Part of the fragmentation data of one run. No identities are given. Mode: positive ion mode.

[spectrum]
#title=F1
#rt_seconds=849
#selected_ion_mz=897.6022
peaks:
895.5164, 3%
897.6102, 100%

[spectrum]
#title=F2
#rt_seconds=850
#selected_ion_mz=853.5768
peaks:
853.5850, 100%

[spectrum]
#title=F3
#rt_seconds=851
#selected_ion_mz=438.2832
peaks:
86.0963, 5%
89.0597, 8%
126.0907, 5%
128.1072, 4%
133.0853, 6%
145.1332, 6%
177.1124, 4%
340.2084, 5%
421.3761, 6%
436.2819, 7%
438.2866, 100%

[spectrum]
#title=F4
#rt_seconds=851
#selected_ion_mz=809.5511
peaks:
809.5588, 100%

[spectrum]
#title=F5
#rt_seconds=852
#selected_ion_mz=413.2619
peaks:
89.0602, 14%
133.0850, 7%
161.0638, 5%
189.0440, 6%
196.0856, 6%
233.0697, 18%
240.1125, 6%
277.0964, 11%
293.1444, 11%
315.1560, 19%
413.2659, 100%

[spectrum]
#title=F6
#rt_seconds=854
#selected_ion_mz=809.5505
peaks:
511.2073, 1%
809.5583, 100%

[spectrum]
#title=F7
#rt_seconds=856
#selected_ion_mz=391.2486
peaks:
89.0597, 5%
183.0768, 5%
189.0436, 8%
205.0896, 4%
233.0685, 14%
249.1157, 7%
271.1282, 10%
277.0954, 10%
293.1432, 13%
391.2517, 100%

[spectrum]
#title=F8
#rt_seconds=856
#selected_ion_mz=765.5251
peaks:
765.5308, 100%

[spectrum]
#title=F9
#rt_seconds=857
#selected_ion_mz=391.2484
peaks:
189.0423, 7%
233.0682, 14%
249.1154, 5%
271.1288, 14%
277.0941, 7%
293.1424, 17%
391.2508, 100%

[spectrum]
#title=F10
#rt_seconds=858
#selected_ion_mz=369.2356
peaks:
116.1080, 8%
145.0165, 7%
183.0784, 5%
189.0420, 12%
207.0541, 7%
227.1026, 9%
233.0688, 21%
249.1161, 14%
271.1302, 12%
277.0962, 13%
321.1220, 8%
369.2385, 100%

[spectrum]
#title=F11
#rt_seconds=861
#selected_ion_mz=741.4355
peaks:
89.0599, 3%
106.0626, 3%
168.0575, 3%
212.2007, 10%
283.1205, 5%
326.1765, 3%
338.1628, 33%
339.1667, 4%
351.1829, 4%
356.1735, 70%
357.1767, 10%
395.1856, 7%
413.1956, 3%
424.2377, 3%
425.2371, 3%
446.2547, 2%
468.2379, 4%
486.2493, 5%
547.3314, 4%
555.3051, 4%
668.3907, 4%
741.4420, 100%

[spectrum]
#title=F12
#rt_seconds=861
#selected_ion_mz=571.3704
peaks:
117.0906, 4%
127.1114, 14%
144.1377, 10%
186.1066, 8%
204.1165, 6%
212.2011, 35%
213.2044, 3%
216.1157, 5%
218.1327, 3%
222.1278, 15%
234.1261, 3%
236.1582, 4%
254.1696, 8%
272.1804, 11%
290.1919, 6%
296.1956, 6%
316.1817, 50%
317.1838, 7%
334.1921, 14%
385.2373, 5%
403.2504, 8%
571.3759, 100%

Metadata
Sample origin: Burkholderia
Acquired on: impact
Preparation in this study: Cultures grown in LB for 24 or 48 h, extracted with ethyl acetate or solid-phase extraction, resuspended in solvent; LC-MS/MS on a Bruker impact QTOF.
Time: 48 h
Medium: LB
Extract: ethyl acetate
Strain: Burkholderia cenocepacia K56-2
Project: Burkholderia trimethoprim LB
Keywords: Burkholderia, Trimethoprim
